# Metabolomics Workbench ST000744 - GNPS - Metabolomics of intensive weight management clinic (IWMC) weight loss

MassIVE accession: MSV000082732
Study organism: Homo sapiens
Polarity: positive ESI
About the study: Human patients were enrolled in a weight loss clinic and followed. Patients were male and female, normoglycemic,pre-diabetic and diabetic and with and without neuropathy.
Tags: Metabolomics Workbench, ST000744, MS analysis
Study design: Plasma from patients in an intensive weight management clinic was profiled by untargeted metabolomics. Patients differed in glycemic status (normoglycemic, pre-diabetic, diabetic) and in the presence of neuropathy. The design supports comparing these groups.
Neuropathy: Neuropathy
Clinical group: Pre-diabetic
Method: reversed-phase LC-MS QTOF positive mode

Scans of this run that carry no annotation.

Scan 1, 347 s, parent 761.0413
| M/Z | I |
| ----- | ----- |
| 184.0729 | 22 |
| 703.5777 | 100 |
| 761.0406 | 46 |

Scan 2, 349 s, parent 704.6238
| M/Z | I |
| ----- | ----- |
| 124.9996 | 10 |
| 184.0725 | 100 |
| 184.9622 | 6 |
| 185.0749 | 44 |
| 686.5705 | 22 |
| 702.3351 | 10 |

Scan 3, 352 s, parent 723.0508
| M/Z | I |
| ----- | ----- |
| 184.0745 | 1 |
| 280.2647 | 1 |
| 463.2976 | 1 |
| 502.5005 | 5 |
| 503.5062 | 3 |
| 520.5121 | 6 |
| 521.5069 | 3 |
| 682.4522 | 1 |
| 693.5190 | 7 |
| 723.0514 | 100 |

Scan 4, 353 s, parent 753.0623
| M/Z | I |
| ----- | ----- |
| 184.0724 | 61 |
| 619.4734 | 5 |
| 666.4870 | 12 |
| 703.5741 | 31 |
| 704.6016 | 5 |
| 706.5400 | 100 |
| 707.5428 | 8 |
| 725.5545 | 34 |
| 726.5511 | 6 |
| 744.5574 | 29 |

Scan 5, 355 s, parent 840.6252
| M/Z | I |
| ----- | ----- |
| 184.0735 | 11 |
| 782.5717 | 100 |
| 840.6234 | 22 |

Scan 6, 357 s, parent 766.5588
| M/Z | I |
| ----- | ----- |
| 146.9807 | 10 |
| 184.0728 | 6 |
| 561.4849 | 18 |
| 583.4728 | 68 |
| 625.5168 | 8 |
| 707.4669 | 100 |
| 708.5460 | 16 |
| 728.5246 | 6 |

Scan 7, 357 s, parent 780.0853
| M/Z | I |
| ----- | ----- |
| 184.0733 | 100 |
| 596.4714 | 11 |
| 597.4865 | 6 |
| 720.4656 | 14 |
| 721.4811 | 8 |

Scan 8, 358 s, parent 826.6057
| M/Z | I |
| ----- | ----- |
| 184.0732 | 10 |
| 643.4733 | 2 |
| 643.5345 | 1 |
| 767.4620 | 3 |
| 768.5546 | 27 |
| 782.5845 | 1 |
| 826.5946 | 100 |

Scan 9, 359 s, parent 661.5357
| M/Z | I |
| ----- | ----- |
| 264.2699 | 9 |
| 280.2625 | 4 |
| 502.5025 | 36 |
| 520.5094 | 100 |
| 600.4551 | 5 |
| 643.5244 | 10 |

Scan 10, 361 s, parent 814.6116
| M/Z | I |
| ----- | ----- |
| 184.0728 | 21 |
| 629.5401 | 11 |
| 756.5558 | 100 |

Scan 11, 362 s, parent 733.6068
| M/Z | I |
| ----- | ----- |
| 124.9995 | 5 |
| 184.0728 | 100 |
| 185.0759 | 33 |
| 731.2264 | 6 |

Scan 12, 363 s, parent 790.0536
| M/Z | I |
| ----- | ----- |
| 184.0726 | 12 |
| 732.5566 | 100 |
| 790.0471 | 6 |

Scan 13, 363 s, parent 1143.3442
| M/Z | I |
| ----- | ----- |
| 725.5748 | 10 |
| 726.5484 | 16 |
| 727.5609 | 6 |
| 727.5824 | 37 |
| 729.5914 | 19 |
| 754.5437 | 18 |
| 806.5598 | 6 |
| 828.5597 | 6 |
| 829.5565 | 16 |
| 1143.3446 | 100 |

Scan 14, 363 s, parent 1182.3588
| M/Z | I |
| ----- | ----- |
| 729.5732 | 20 |
| 729.5980 | 52 |
| 730.6058 | 15 |
| 751.5721 | 55 |
| 752.5720 | 40 |
| 752.6152 | 15 |
| 754.5058 | 18 |
| 804.5623 | 34 |
| 828.5549 | 100 |
| 829.5543 | 95 |

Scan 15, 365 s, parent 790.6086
| M/Z | I |
| ----- | ----- |
| 184.0731 | 19 |
| 732.5579 | 100 |

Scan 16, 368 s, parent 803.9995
| M/Z | I |
| ----- | ----- |
| 184.0730 | 62 |
| 185.0757 | 7 |
| 599.5013 | 6 |
| 621.4847 | 55 |
| 745.4825 | 56 |
| 782.5723 | 79 |
| 783.5735 | 100 |
| 784.5770 | 38 |

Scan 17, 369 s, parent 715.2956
| M/Z | I |
| ----- | ----- |
| 184.0745 | 95 |
| 573.4936 | 6 |
| 574.4725 | 54 |
| 574.5000 | 100 |

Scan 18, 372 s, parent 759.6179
| M/Z | I |
| ----- | ----- |
| 86.0974 | 5 |
| 125.0000 | 10 |
| 184.0727 | 100 |
| 184.8566 | 4 |
| 184.9624 | 7 |
| 185.0751 | 40 |
| 497.3455 | 5 |
| 757.1557 | 20 |

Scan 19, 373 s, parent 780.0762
| M/Z | I |
| ----- | ----- |
| 184.0729 | 40 |
| 185.0742 | 4 |
| 575.5032 | 8 |
| 597.4854 | 26 |
| 721.4825 | 30 |
| 758.5726 | 61 |
| 759.5740 | 100 |
| 760.5803 | 45 |

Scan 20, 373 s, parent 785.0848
| M/Z | I |
| ----- | ----- |
| 184.0730 | 100 |
| 185.0757 | 29 |
| 186.0773 | 14 |

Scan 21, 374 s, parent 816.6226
| M/Z | I |
| ----- | ----- |
| 184.0729 | 11 |
| 758.5722 | 100 |
| 816.6215 | 22 |

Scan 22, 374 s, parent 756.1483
| M/Z | I |
| ----- | ----- |
| 184.0736 | 100 |
| 731.6213 | 4 |

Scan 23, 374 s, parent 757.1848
| M/Z | I |
| ----- | ----- |
| 184.0731 | 100 |
| 185.0752 | 11 |

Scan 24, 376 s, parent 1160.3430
| M/Z | I |
| ----- | ----- |
| 184.0728 | 7 |
| 721.4918 | 5 |
| 758.5748 | 55 |
| 759.5727 | 9 |
| 780.5533 | 100 |
| 781.5487 | 26 |
| 782.5753 | 33 |
| 804.5551 | 41 |
| 805.5439 | 5 |
| 1160.3409 | 69 |

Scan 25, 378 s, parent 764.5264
| M/Z | I |
| ----- | ----- |
| 579.5366 | 55 |
| 623.5058 | 97 |
| 764.5323 | 100 |

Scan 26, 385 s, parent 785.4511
| M/Z | I |
| ----- | ----- |
| 86.0974 | 4 |
| 124.9996 | 10 |
| 184.0724 | 100 |
| 184.8562 | 4 |
| 184.9615 | 6 |
| 185.0747 | 38 |
| 783.0876 | 21 |

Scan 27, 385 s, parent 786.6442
| M/Z | I |
| ----- | ----- |
| 124.9996 | 7 |
| 184.0728 | 100 |
| 185.0755 | 58 |
| 186.0775 | 32 |
| 784.0869 | 14 |

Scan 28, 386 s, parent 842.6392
| M/Z | I |
| ----- | ----- |
| 184.0735 | 10 |
| 784.5891 | 100 |
| 842.6417 | 23 |

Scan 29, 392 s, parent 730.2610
| M/Z | I |
| ----- | ----- |
| 184.0713 | 80 |
| 185.0688 | 10 |
| 589.5241 | 100 |

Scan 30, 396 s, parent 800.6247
| M/Z | I |
| ----- | ----- |
| 184.0732 | 17 |
| 185.0755 | 2 |
| 742.5770 | 45 |
| 800.6136 | 100 |

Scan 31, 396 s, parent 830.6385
| M/Z | I |
| ----- | ----- |
| 184.0730 | 17 |
| 647.5015 | 5 |
| 771.4848 | 5 |
| 772.5846 | 100 |

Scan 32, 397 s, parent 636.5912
| M/Z | I |
| ----- | ----- |
| 281.2508 | 1 |
| 283.2641 | 12 |
| 309.2784 | 14 |
| 311.2875 | 1 |
| 636.5981 | 100 |

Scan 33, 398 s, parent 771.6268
| M/Z | I |
| ----- | ----- |
| 184.0730 | 52 |
| 185.0765 | 13 |
| 186.0776 | 8 |
| 599.5032 | 9 |
| 723.4985 | 12 |
| 760.5873 | 100 |
| 761.5894 | 9 |

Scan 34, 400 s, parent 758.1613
| M/Z | I |
| ----- | ----- |
| 184.0735 | 100 |
| 185.0764 | 9 |

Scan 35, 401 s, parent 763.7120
| M/Z | I |
| ----- | ----- |
| 184.0734 | 100 |
| 185.0764 | 52 |
| 186.0779 | 40 |
| 187.0808 | 6 |
| 761.1595 | 8 |

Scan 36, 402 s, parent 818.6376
| M/Z | I |
| ----- | ----- |
| 184.0730 | 21 |
| 760.5869 | 100 |

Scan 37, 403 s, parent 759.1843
| M/Z | I |
| ----- | ----- |
| 184.0734 | 100 |
| 185.0763 | 17 |

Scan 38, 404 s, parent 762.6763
| M/Z | I |
| ----- | ----- |
| 124.9996 | 5 |
| 184.0729 | 100 |
| 185.0761 | 52 |
| 186.0776 | 25 |
| 760.1638 | 10 |

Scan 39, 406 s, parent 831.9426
| M/Z | I |
| ----- | ----- |
| 184.0728 | 42 |
| 185.0781 | 5 |
| 627.5301 | 6 |
| 648.5818 | 5 |
| 649.5183 | 86 |
| 772.5522 | 8 |
| 773.5102 | 100 |
| 810.6089 | 54 |
| 811.6016 | 52 |
| 812.6204 | 14 |

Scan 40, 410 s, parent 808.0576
| M/Z | I |
| ----- | ----- |
| 146.9815 | 4 |
| 184.0732 | 41 |
| 603.5381 | 9 |
| 625.5176 | 42 |
| 749.5134 | 56 |
| 786.6054 | 71 |
| 787.6018 | 100 |
| 788.6076 | 38 |

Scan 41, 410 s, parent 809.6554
| M/Z | I |
| ----- | ----- |
| 184.0731 | 32 |
| 626.5214 | 3 |
| 750.5161 | 5 |
| 786.6053 | 2 |
| 791.6450 | 2 |
| 809.6490 | 100 |

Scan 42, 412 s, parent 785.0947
| M/Z | I |
| ----- | ----- |
| 184.0725 | 100 |
| 185.0755 | 10 |

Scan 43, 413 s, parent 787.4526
| M/Z | I |
| ----- | ----- |
| 86.0974 | 5 |
| 124.9998 | 11 |
| 184.0724 | 100 |
| 184.8566 | 5 |
| 184.9612 | 6 |
| 185.0748 | 38 |
| 525.3768 | 6 |
| 785.0967 | 23 |

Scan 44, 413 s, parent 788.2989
| M/Z | I |
| ----- | ----- |
| 124.9995 | 7 |
| 184.0726 | 100 |
| 185.0753 | 46 |
| 186.0772 | 21 |
| 786.0940 | 9 |

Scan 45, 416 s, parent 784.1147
| M/Z | I |
| ----- | ----- |
| 184.0732 | 100 |
| 185.0763 | 6 |

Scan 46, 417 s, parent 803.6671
| M/Z | I |
| ----- | ----- |
| 184.0729 | 22 |
| 185.0767 | 1 |
| 745.5963 | 12 |
| 785.6501 | 2 |
| 786.6045 | 1 |
| 803.6649 | 100 |

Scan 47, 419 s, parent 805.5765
| M/Z | I |
| ----- | ----- |
| 184.0733 | 11 |
| 185.0757 | 3 |
| 502.3340 | 2 |
| 622.4966 | 5 |
| 664.5844 | 4 |
| 746.4882 | 3 |
| 746.5248 | 4 |
| 746.6003 | 5 |
| 747.6138 | 38 |
| 805.5797 | 100 |

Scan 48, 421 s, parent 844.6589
| M/Z | I |
| ----- | ----- |
| 184.0724 | 16 |
| 786.6030 | 100 |

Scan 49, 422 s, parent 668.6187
| M/Z | I |
| ----- | ----- |
| 283.2624 | 12 |
| 311.2970 | 12 |
| 666.4758 | 1 |
| 668.6220 | 100 |

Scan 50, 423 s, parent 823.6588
| M/Z | I |
| ----- | ----- |
| 184.0733 | 99 |
| 185.0760 | 11 |
| 651.5295 | 7 |
| 775.5259 | 14 |
| 812.6212 | 100 |
| 813.6236 | 13 |

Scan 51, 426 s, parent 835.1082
| M/Z | I |
| ----- | ----- |
| 146.9806 | 8 |
| 184.0728 | 28 |
| 629.5474 | 6 |
| 630.5604 | 11 |
| 651.5339 | 51 |
| 652.5325 | 78 |
| 775.5259 | 49 |
| 776.5303 | 100 |

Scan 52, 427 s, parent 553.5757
| M/Z | I |
| ----- | ----- |
| 252.2695 | 10 |
| 253.2725 | 9 |
| 264.2692 | 72 |
| 265.2726 | 77 |
| 282.2802 | 14 |
| 283.2835 | 14 |
| 505.5192 | 8 |
| 517.5207 | 27 |
| 535.5294 | 100 |

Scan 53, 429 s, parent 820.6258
| M/Z | I |
| ----- | ----- |
| 184.0733 | 21 |
| 762.6047 | 81 |
| 820.6291 | 100 |

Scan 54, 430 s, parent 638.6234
| M/Z | I |
| ----- | ----- |
| 283.2629 | 92 |
| 311.2957 | 100 |
| 621.3221 | 13 |
| 636.5768 | 5 |

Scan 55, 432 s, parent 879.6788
| M/Z | I |
| ----- | ----- |
| 184.0710 | 10 |
| 762.5837 | 5 |
| 762.6083 | 14 |
| 796.6207 | 14 |
| 796.6473 | 6 |
| 820.6248 | 8 |
| 821.6281 | 92 |
| 879.6891 | 100 |

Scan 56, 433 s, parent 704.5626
| M/Z | I |
| ----- | ----- |
| 184.0734 | 10 |
| 563.5392 | 71 |
| 704.5644 | 100 |

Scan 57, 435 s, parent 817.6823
| M/Z | I |
| ----- | ----- |
| 184.0726 | 12 |
| 465.3465 | 1 |
| 634.6114 | 2 |
| 758.6046 | 6 |
| 759.5659 | 3 |
| 759.6361 | 12 |
| 761.5906 | 2 |
| 799.6769 | 1 |
| 811.6735 | 1 |
| 817.6772 | 100 |

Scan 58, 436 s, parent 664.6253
| M/Z | I |
| ----- | ----- |
| 309.2792 | 10 |
| 311.2979 | 11 |
| 605.3156 | 2 |
| 646.6138 | 1 |
| 647.4380 | 1 |
| 662.4933 | 1 |
| 662.5286 | 1 |
| 664.6240 | 100 |

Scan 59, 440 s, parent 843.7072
| M/Z | I |
| ----- | ----- |
| 184.0734 | 17 |
| 785.6556 | 100 |
| 787.6075 | 15 |

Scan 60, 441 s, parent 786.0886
| M/Z | I |
| ----- | ----- |
| 184.0730 | 100 |
| 185.0759 | 4 |
